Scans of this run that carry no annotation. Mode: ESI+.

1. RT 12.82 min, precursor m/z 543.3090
81.0697|11
97.1003|9
124.1267|9
142.9361|8
149.0210|9
171.1089|8
191.1098|24
247.0647|9
265.1048|8
267.2671|12
273.2109|11
297.2727|20
297.2850|100
298.2988|21
299.1863|10
315.7015|72
321.2495|8
340.9225|9
352.2890|8
394.1217|15
397.1167|11
398.2639|10
412.2684|18
441.3550|8
473.8170|10
485.3993|9
497.4194|22
533.2071|10

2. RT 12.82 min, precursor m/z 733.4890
87.0471|5
123.0436|4
223.1318|3
237.1131|3
271.1553|9
300.1231|3
300.8024|4
405.0483|3
436.2122|5
451.9672|4
454.3450|3
457.0495|4
477.2224|3
577.3438|4
608.3942|4
617.5428|5
630.4520|4
630.4979|3
635.7515|3
650.4191|3
652.9468|3
665.4911|5
671.5405|3
693.2471|3
716.4802|6
717.0120|4
720.8361|4
733.4958|100

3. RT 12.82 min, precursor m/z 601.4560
117.0848|35
151.1180|32
176.1387|57
205.2012|28
219.0674|27
249.1464|34
267.2244|31
291.2126|74
292.1957|32
305.1022|27
322.0258|27
333.2395|28
353.9550|49
375.2998|27
404.2725|30
417.0964|47
429.3248|34
437.2194|28
481.3372|31
485.2482|32
508.7865|47
526.2023|39
528.3738|32
543.3228|100
543.3488|57
543.3732|32
545.3796|47
573.4443|34

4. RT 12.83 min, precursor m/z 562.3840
79.0554|24
109.1008|25
167.1511|20
184.1095|23
237.1249|45
272.9370|22
273.1930|38
277.2069|20
355.3390|32
362.9110|20
376.2260|23
395.2380|100
415.3612|32
421.3613|20
433.3020|28
439.8071|24
447.1563|25
461.3770|59
499.3777|32
504.4089|20
505.2823|20
505.4170|23
516.5223|34
521.3304|23
524.4080|20
526.3842|20
529.2294|20

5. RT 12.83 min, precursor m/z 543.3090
81.0695|11
95.0905|16
97.1016|18
111.0823|11
121.1028|14
123.1197|15
137.0230|15
149.0951|11
223.2058|11
243.1321|13
265.1214|24
266.1197|13
267.2823|24
297.2776|100
322.9565|13
334.2884|12
341.2078|11
391.0870|11
414.1549|12
418.0811|11
435.7548|19
447.2287|15
481.3228|13
486.2868|11
503.3374|13
503.3530|11
525.4270|12
526.3919|14

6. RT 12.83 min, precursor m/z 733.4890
117.0931|63
195.0076|52
207.0641|63
214.1311|75
236.1469|37
245.0693|38
265.1370|52
290.1777|46
308.2890|42
310.1802|37
371.1382|38
372.2590|46
403.1500|58
405.2718|60
415.3511|77
423.2173|63
432.3078|40
474.2295|40
489.4047|54
515.3711|38
519.3751|54
551.8398|50
555.5070|60
581.3837|77
649.4845|100
649.9094|40
689.4827|48
716.5657|38

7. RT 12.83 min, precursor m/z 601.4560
122.0991|4
133.0936|5
141.0855|4
239.1685|4
240.1615|5
265.1855|9
273.1432|4
297.0921|6
311.1706|9
321.2433|4
335.3224|4
346.2393|4
389.3117|4
415.1887|6
416.2627|4
450.0808|19
455.3749|4
482.6609|23
485.3924|4
501.3860|7
521.2864|7
527.8937|6
555.4460|4
555.4863|4
556.4788|4
561.4439|4
584.2363|4
601.4591|100

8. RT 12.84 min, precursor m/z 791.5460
85.0634|2
95.0860|2
99.0871|3
147.0817|5
166.1624|2
181.1497|2
251.1802|2
262.2095|3
377.1498|2
383.2629|2
397.7674|4
418.3791|2
451.2368|2
506.3281|2
510.3624|3
519.3312|3
521.4619|2
525.4502|2
559.3454|4
563.3821|2
649.4193|3
681.4527|2
705.4310|5
733.3907|3
756.4809|4
760.4987|2
780.1409|3
791.5518|100

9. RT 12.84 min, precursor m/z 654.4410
101.0587|51
141.0895|54
210.9636|51
276.8856|49
314.1718|51
341.2545|56
348.8865|54
354.1958|49
395.3430|51
399.1687|72
434.3307|51
442.3143|64
463.9491|54
471.3348|54
508.4114|51
537.4720|64
574.1335|64
591.5029|87
592.5002|54
593.3241|100
596.3331|97
613.3914|51
619.3911|87
620.5682|54
621.4049|69
637.4833|77
648.9514|51
654.4498|76

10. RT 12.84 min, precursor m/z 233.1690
69.0455|72
83.0930|6
93.0424|6
119.0051|8
127.0485|5
134.1069|6
151.1254|100
152.1254|6
186.1278|6
189.0901|6
216.0783|6
228.8904|6

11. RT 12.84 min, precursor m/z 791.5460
99.0841|2
115.0744|2
115.0802|4
117.0922|7
156.0921|2
160.1324|2
165.0960|3
186.1254|2
214.1378|2
274.1484|2
347.1855|2
356.7626|3
485.1919|2
490.2291|2
504.0572|3
513.3039|2
539.3680|2
577.4529|2
620.8992|2
679.4772|2
680.4534|2
710.4282|2
733.5560|2
739.5092|2
747.3919|2
757.4099|2
773.5917|2
791.5535|100

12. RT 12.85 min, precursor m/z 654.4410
100.1165|50
109.1025|32
121.0902|32
157.0893|52
179.1392|39
217.1960|32
283.2769|32
337.3228|32
339.2035|35
347.1331|32
354.8292|48
362.0251|32
454.3683|44
466.4741|68
482.3849|48
489.4457|58
491.4619|56
512.4109|42
550.0106|42
550.0611|39
571.1920|45
591.4747|53
613.3945|84
619.4477|39
620.4069|100
621.4169|39
637.5020|39
654.4444|53

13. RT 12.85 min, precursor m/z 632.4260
135.1110|31
136.0711|27
149.1322|27
161.1263|27
166.9667|27
207.1748|47
217.1925|28
226.2515|27
261.1455|31
275.1029|27
319.1242|27
332.2686|37
347.2547|27
357.1377|40
393.2987|28
419.1882|27
421.3320|35
429.2824|37
437.3337|100
512.9843|31
516.2694|33
521.3348|33
545.2119|31
575.4130|44
579.4646|28
591.1070|33
599.4054|45
632.4172|79

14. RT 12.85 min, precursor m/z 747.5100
184.1040|6
230.0599|12
244.1730|6
292.3034|5
405.2937|5
408.3213|5
415.2303|7
423.2209|6
433.2616|18
455.0674|5
459.3201|6
459.4146|6
469.3648|5
489.3035|8
509.3434|5
511.9650|5
574.4904|6
583.8575|15
589.3504|5
600.4684|5
617.8798|10
642.4428|5
661.3624|5
670.9547|5
701.2684|5
711.5367|5
736.1752|5
747.5132|100

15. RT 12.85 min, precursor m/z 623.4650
57.0344|5
81.0341|4
107.9683|4
169.1028|6
177.1155|5
253.2011|4
253.2489|5
262.7983|6
277.0764|5
369.2660|6
394.3065|10
395.2679|4
409.4725|5
423.2175|4
429.2954|5
431.3891|4
439.1576|5
445.4035|4
486.3255|5
531.4518|4
539.0966|4
567.3814|4
582.3940|6
588.3928|5
588.4946|5
602.3773|5
607.3506|7
623.4681|100

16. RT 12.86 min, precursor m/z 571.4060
77.0424|44
89.0634|61
133.0858|61
184.9419|100
211.0958|49
217.1614|49
236.1657|46
255.1391|49
273.1139|59
340.9284|61
372.2066|59
385.9607|44
441.3860|73
469.3381|88
487.3425|44
525.4151|68
530.4994|51
531.4030|44
554.4377|88

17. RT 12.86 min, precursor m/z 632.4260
250.2630|19
264.0770|24
331.0654|33
354.2694|30
358.0820|40
392.1944|23
392.3449|21
393.2161|25
403.2422|20
451.2562|19
453.2273|23
501.3336|28
510.6560|20
529.4299|29
533.5925|19
534.4080|23
576.8912|64
585.5500|26
586.4217|38
598.3834|25
598.9153|38
599.4096|100
600.6666|23
615.4779|28
620.9080|27
621.5945|20
621.6193|37
632.4274|47

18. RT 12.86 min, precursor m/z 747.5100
171.1018|33
173.1132|22
189.1067|22
190.9900|22
203.1753|45
218.1236|22
289.1383|24
295.2664|22
295.6803|27
417.9649|24
436.3300|30
449.2455|24
453.1187|22
460.0956|73
492.4619|100
524.1785|24
561.7868|22
576.5126|28
576.9635|22
588.4731|24
604.3511|28
620.9190|34
689.2485|28
693.6381|46
697.4092|25
707.2902|27
712.9494|24
730.7001|26

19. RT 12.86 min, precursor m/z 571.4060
112.0461|47
133.0872|50
177.1089|67
195.0678|60
231.1567|45
245.1477|47
247.0649|53
252.2433|85
259.1285|50
263.1729|55
294.9599|58
318.9072|77
355.1844|50
388.2781|58
389.2342|47
418.9654|47
443.3051|47
463.3729|55
515.2744|45
527.1729|50
532.3782|53
536.3473|100
555.1172|67

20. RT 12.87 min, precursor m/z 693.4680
117.0948|1
153.0899|1
185.1185|3
211.0958|1
222.1829|1
263.2337|2
264.2527|2
298.3440|2
319.2303|1
321.2310|1
437.1967|1
437.2447|3
437.2719|2
445.7900|1
456.3889|1
477.3671|1
480.4135|1
486.4763|2
494.2535|1
505.3443|2
526.3882|2
579.4221|1
619.4185|3
648.5306|1
658.5079|1
677.4465|1
678.4378|1
693.4732|100

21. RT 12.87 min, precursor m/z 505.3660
95.0846|54
123.0856|49
133.0995|62
138.0674|68
145.1012|54
189.0125|57
223.0973|86
240.1226|65
323.2131|49
338.1920|54
345.2709|68
351.2459|49
357.0708|78
400.9747|57
403.3938|100
419.1642|65
423.2234|65
446.3399|76
446.3575|49
459.4182|57
460.1310|65
470.3343|70
476.4056|76
487.1134|62
487.4094|54

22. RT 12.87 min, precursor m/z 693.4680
59.0310|3
109.0656|5
211.0928|2
235.1269|2
239.2363|2
307.2287|2
313.2783|2
339.2566|2
339.3394|2
348.1877|7
387.2930|2
403.9680|2
409.1838|3
437.1933|3
438.2625|2
449.3720|3
477.3766|15
502.3395|3
506.3422|2
514.6861|2
530.1080|5
534.3752|2
554.3644|3
561.3593|2
591.5331|3
606.3395|2
662.5511|2
693.4687|100

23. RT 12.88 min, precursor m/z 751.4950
73.0665|7
195.1143|5
245.1612|17
334.3284|6
371.1883|5
392.2756|6
399.2202|6
408.0373|6
441.2701|14
481.3643|6
497.4104|5
522.3371|6
535.4500|9
546.2897|8
548.5096|5
606.8721|6
620.4110|6
621.3695|6
631.5669|6
640.4106|6
667.5093|5
671.4253|7
691.4989|6
693.3124|9
715.4825|5
734.4769|5
734.5646|8
751.4977|100

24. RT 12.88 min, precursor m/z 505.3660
134.1032|21
135.0787|10
141.0175|9
147.0648|10
162.1329|15
164.1499|12
207.1372|9
215.1833|13
225.1439|10
252.1067|20
264.2072|11
319.8708|10
323.1777|9
343.0115|10
343.0375|10
350.1879|9
400.9769|11
432.3627|19
442.3794|14
444.1523|12
459.3954|11
459.4182|10
464.3358|18
465.3617|24
466.3987|9
476.4058|13
488.3664|12
505.3707|100

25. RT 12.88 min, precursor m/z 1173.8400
465.1025|6
597.3392|5
726.5235|4
804.8685|6
812.8594|6
849.6329|5
957.9672|4
964.9723|5
1035.3728|5
1111.7747|5
1173.8235|100

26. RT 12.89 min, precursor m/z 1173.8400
280.1639|75
379.1850|31
549.1868|100
670.4343|34
727.4532|25
834.4642|41
908.2748|43
921.1271|41
1030.8040|61
1055.3735|59
1128.6090|22
1131.0134|34
1133.9677|22

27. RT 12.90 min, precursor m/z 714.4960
95.0834|9
117.0914|9
121.1022|15
184.1383|10
193.1655|12
207.1162|36
213.1221|10
227.1250|37
227.1333|14
243.1294|12
298.2884|9
325.1004|9
397.2262|12
413.2136|46
413.2248|18
414.2214|12
509.3893|53
510.3909|20
511.4152|16
512.4154|14
539.9217|10
612.4771|9
627.1425|14
669.9803|18
679.4748|30
680.4780|12
681.4949|17
714.4854|100

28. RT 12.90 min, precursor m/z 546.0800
89.0586|66
151.1440|42
153.1602|50
213.0245|36
219.1013|44
235.0933|48
251.1326|58
262.0721|52
265.1847|38
289.0983|48
291.1081|50
307.9872|36
313.2795|38
338.0949|38
347.2403|60
361.0673|42
386.3560|86
390.2710|52
391.2816|66
401.3836|62
416.9031|38
435.3257|60
448.3184|50
483.4478|36
485.4052|68
488.4408|100
499.4407|40
503.4276|46

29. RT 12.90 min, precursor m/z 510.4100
83.0911|37
125.1031|49
137.0538|25
143.1140|37
149.1073|34
170.1153|25
171.0947|36
171.1029|100
171.1641|30
177.1279|25
179.1472|31
258.8229|22
265.1043|26
283.1727|22
301.0763|29
325.2006|32
325.2589|30
336.1979|23
343.1932|37
375.3177|23
405.2468|25
421.3934|25
456.4348|31
468.2537|30
469.3899|47
470.3808|62
493.2946|29
510.4142|70

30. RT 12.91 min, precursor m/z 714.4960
187.0662|13
228.1294|26
241.1386|16
274.8768|17
344.1967|13
397.2177|38
413.2127|100
413.2469|24
415.2332|61
509.3040|13
511.4132|30
511.5653|15
513.6827|14
527.4388|15
533.4199|28
537.4892|13
554.0865|18
562.3785|56
609.9891|19
656.9286|13
669.5379|15
678.5242|13
679.4443|13
680.4948|22
681.5002|28
681.5366|15
696.5169|15
704.4047|13

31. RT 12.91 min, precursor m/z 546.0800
123.9420|58
169.0531|76
203.0662|48
217.0722|40
219.2124|48
258.0730|52
265.1726|78
290.1878|62
304.0192|54
305.1890|90
329.0669|68
331.2570|70
361.2773|66
387.2378|40
389.2874|40
402.2560|40
418.3683|44
425.3579|90
429.3784|52
441.3807|52
444.1144|46
465.9373|52
487.2012|44
505.3285|56
505.3554|100
506.3097|46
528.4445|90
529.3779|44

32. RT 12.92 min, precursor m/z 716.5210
97.1056|3
171.0993|3
227.1290|100
228.1308|9
231.8685|3
301.1831|2
397.2211|88
397.2390|20
397.2622|3
398.2242|25
408.8415|2
415.2314|99
416.2402|20
439.3027|3
497.4005|4
511.4003|68
512.4040|26
512.4224|10
525.4113|4
525.4270|3
526.4093|2
675.3755|3
681.4445|5
681.4968|76
682.4991|47
682.5455|5
699.5553|3
716.5153|15

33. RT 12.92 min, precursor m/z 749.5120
140.0599|28
256.2641|25
259.1237|25
265.0242|28
393.1803|31
429.2922|50
431.1840|33
465.1470|25
482.2902|28
494.3094|32
511.3448|26
519.9445|35
534.3824|39
545.4944|100
561.3422|44
581.4647|36
597.5358|25
603.4854|28
627.5309|25
631.5007|25
632.5260|25
633.2302|28
653.5745|29
669.5846|25
687.4874|31
687.5110|32
691.5211|25

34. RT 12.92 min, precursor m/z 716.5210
97.1012|3
171.0936|2
171.1009|4
171.1083|4
185.1164|2
213.1276|3
227.1286|68
228.1373|2
241.1450|3
245.1499|2
341.3183|4
397.2224|90
397.2390|17
398.2183|5
398.2356|5
415.2344|71
416.2386|19
493.4004|3
497.3911|5
511.3992|76
512.3995|21
512.4153|6
572.3355|3
681.4941|100
682.4912|21
682.5158|12
698.5630|4
716.5198|8

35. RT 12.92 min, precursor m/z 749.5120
103.0443|34
117.1001|100
267.1307|33
277.1330|32
286.1118|24
323.1502|35
331.1748|28
352.2062|31
355.0992|24
423.3098|44
449.2050|26
493.2818|26
515.3085|26
521.3864|24
533.3624|28
538.0245|27
625.5044|32
628.4471|23
632.4388|23
644.4811|24
652.7904|23
667.3613|26
669.5781|46
690.4973|28
691.4744|33
696.9587|24
703.4898|26
732.5838|45

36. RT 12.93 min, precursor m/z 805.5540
101.1035|23
106.0543|24
206.1371|27
215.1539|66
236.1358|100
255.1978|26
309.1550|20
329.1948|20
371.1004|24
392.3210|30
421.2500|18
433.2468|19
477.2545|22
493.3219|18
524.4658|19
533.8641|43
537.3216|32
563.3481|29
563.3839|19
593.3768|20
616.4439|29
626.4587|33
682.5504|26
702.4555|19
705.0624|21
729.4255|28
743.4591|36
803.3665|36

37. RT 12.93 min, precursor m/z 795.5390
156.1036|4
171.1068|4
247.2379|6
251.1925|3
268.2745|3
270.2128|7
353.1772|4
400.3595|5
405.0912|3
486.6891|4
511.2966|5
511.3221|13
567.3289|3
614.4759|5
651.9710|4
668.5510|4
682.2214|4
703.4225|3
708.5100|4
710.1594|4
733.5117|3
750.6058|6
755.4239|14
755.9462|3
766.0136|5
777.5807|4
784.2175|6
795.5411|100

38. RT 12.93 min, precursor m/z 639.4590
85.0798|55
109.1014|59
123.1204|59
155.1061|35
312.3116|39
315.3117|51
327.1321|43
327.1474|37
355.2237|75
355.3325|45
371.2216|39
373.2166|53
381.2918|43
423.8270|47
428.2979|100
437.3290|39
467.3791|43
503.3849|45
514.3322|45
555.3763|39
555.4074|39
586.5492|39
598.0953|43
598.4708|49
599.5991|55
605.4305|59
621.4708|51
622.4808|45

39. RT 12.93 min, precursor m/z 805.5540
175.1322|3
182.1231|4
276.2034|7
313.2432|3
371.1875|5
491.3900|4
495.8891|3
528.9854|4
535.3940|5
580.0903|4
593.2505|4
600.3985|3
631.4905|3
641.5530|3
660.2911|6
675.0204|3
698.3970|4
743.5027|8
747.5226|3
751.5563|4
765.9437|4
771.8703|4
788.5308|4
797.9183|3
805.5623|100

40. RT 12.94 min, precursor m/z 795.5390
188.1225|5
194.0036|5
207.1362|6
223.8787|5
291.1573|5
292.1888|5
313.2914|5
319.3399|6
358.1476|5
369.2413|9
445.2068|11
482.7350|7
511.4294|8
512.4096|5
513.8490|6
561.3876|5
564.4537|5
622.2241|6
680.4658|5
694.4078|6
714.9384|6
721.3493|5
752.5480|6
754.9793|6
759.6547|15
765.5344|6
769.8344|7
795.5447|100

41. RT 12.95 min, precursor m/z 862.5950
173.1056|12
242.1404|10
370.2548|10
379.1413|11
450.8137|12
451.2757|13
474.0157|12
523.3591|10
565.3723|14
566.2618|40
658.3727|10
698.9908|11
720.3834|28
724.1241|17
740.7584|10
763.5261|13
773.5294|10
779.4747|21
783.4642|11
788.5684|44
813.5252|10
821.5163|10
822.9192|14
831.1573|20
844.6061|11
862.6063|100

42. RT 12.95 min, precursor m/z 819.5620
117.0863|4
157.0966|4
222.1464|6
223.0703|4
259.1655|6
276.2199|4
303.1138|4
305.2113|6
321.1785|7
367.3037|5
504.3997|4
524.3757|7
563.4601|7
565.4667|5
578.5082|14
602.4131|10
651.3533|5
667.5093|7
668.5228|4
709.1205|9
735.3886|4
775.5502|6
778.0159|5
783.5387|4
802.5486|4
819.5586|100

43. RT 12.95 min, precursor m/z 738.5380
152.1151|17
170.1168|11
238.1803|100
239.1823|14
252.1974|57
256.1974|11
270.2109|15
376.3387|12
382.2200|11
469.3597|20
482.3042|41
482.3245|74
483.3189|35
483.3640|44
483.3857|13
484.3691|11
500.3151|12
550.4553|64
551.4567|14
564.4612|39
565.4872|16
577.5203|14
582.4738|15
583.4834|24
707.9824|11
720.5458|19
721.5415|30
721.5770|11

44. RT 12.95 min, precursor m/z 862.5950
215.1300|33
244.1486|20
289.1650|18
316.9362|25
490.3077|24
567.4531|26
583.4338|22
589.3779|25
661.4752|21
690.5919|25
703.5109|23
717.4852|47
770.4329|20
788.5849|100
809.6122|18
819.4974|34
827.6137|24
843.1536|20

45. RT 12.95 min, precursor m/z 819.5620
128.0822|5
217.0789|5
217.1282|7
221.1222|8
262.1896|5
355.0774|7
387.2834|7
423.2198|5
457.3410|5
481.2968|6
588.4046|6
652.4067|14
653.3932|7
662.4593|9
665.5142|5
678.6467|7
694.2533|5
697.6700|15
757.5093|5
757.9816|5
765.5494|7
765.6256|11
774.4801|5
775.5039|7
796.5424|5
801.5529|6
805.1172|7
819.5538|100

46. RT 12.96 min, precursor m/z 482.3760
89.0648|12
97.0663|18
97.0937|16
105.0704|20
125.1043|13
133.0826|41
183.1771|13
185.0627|20
196.1845|21
199.1110|16
200.1667|16
239.2388|13
251.2202|13
283.1764|70
343.1512|15
381.2227|23
389.1936|13
397.2036|21
409.1948|20
441.2859|52
441.3009|100
442.2867|16
442.3379|26
446.3519|13
446.4341|13
446.5218|14
464.2108|20
464.4420|16

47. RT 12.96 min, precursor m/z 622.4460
114.0660|25
137.0576|46
142.9724|34
187.1307|19
207.1676|22
209.1868|39
214.1497|27
221.0767|21
254.2798|22
286.2302|35
291.1189|19
307.1606|20
309.2432|21
311.2108|21
325.1950|19
337.2189|22
340.3055|26
374.2739|21
422.3741|22
424.1806|21
479.4031|22
540.9308|26
583.0417|21
586.5615|25
588.4562|20
594.4734|35
605.4398|21
622.4417|100

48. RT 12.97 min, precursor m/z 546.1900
74.0971|85
95.0571|48
95.0916|46
122.0663|35
123.1239|46
171.1389|44
199.1243|37
207.0361|40
211.1671|50
248.1607|40
268.1710|100
273.1838|37
285.1369|42
303.2023|46
317.2093|38
323.3033|38
350.1679|77
371.2873|75
378.3029|40
379.7383|52
417.3015|40
442.3622|37
479.3296|56
489.2800|38
506.3466|46
511.3621|56
529.4959|46
532.8723|38

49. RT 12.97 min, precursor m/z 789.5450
117.0545|2
117.0937|3
133.0919|3
140.0645|2
222.1348|4
272.1775|3
302.0722|3
342.1377|3
345.2399|2
420.7190|2
481.3149|2
498.3112|2
500.3512|3
512.2938|2
515.3037|3
537.3212|2
587.5051|3
644.4598|2
673.4630|2
706.4935|3
708.9253|2
709.4722|3
727.5942|2
729.4312|5
731.5312|2
786.1498|2
787.3290|2
789.5410|100

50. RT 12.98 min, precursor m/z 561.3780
133.0971|20
144.0861|26
147.0610|37
164.1251|28
179.1095|23
223.0968|19
233.1574|23
281.0427|25
281.0628|100
301.1731|20
307.2350|60
334.2773|19
336.3024|33
341.0175|26
371.2474|19
375.1586|23
379.2123|22
396.0308|21
415.0369|42
441.3860|25
480.5186|23
498.1302|21
502.3446|20
504.3879|31
506.0246|21
515.4771|22
544.4398|21
544.4993|21

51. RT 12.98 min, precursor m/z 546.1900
79.0590|35
107.0838|44
109.0994|67
135.0863|63
137.1262|37
145.0614|33
159.0868|46
174.9959|35
179.0673|46
195.1125|46
195.1733|33
207.1003|44
255.1822|37
260.0863|33
295.2015|100
296.2312|46
311.0539|33
359.3379|39
373.3432|80
393.2861|43
413.2255|91
417.2389|44
429.3976|46
434.6732|39
445.4047|37
473.4547|50
529.4177|44

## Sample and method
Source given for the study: cover crops
Preparation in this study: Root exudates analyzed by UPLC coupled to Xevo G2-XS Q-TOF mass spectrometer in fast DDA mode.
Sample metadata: material: root exudate
Project: CoverCrop RootExudates LCMS/MS DDA
MassIVE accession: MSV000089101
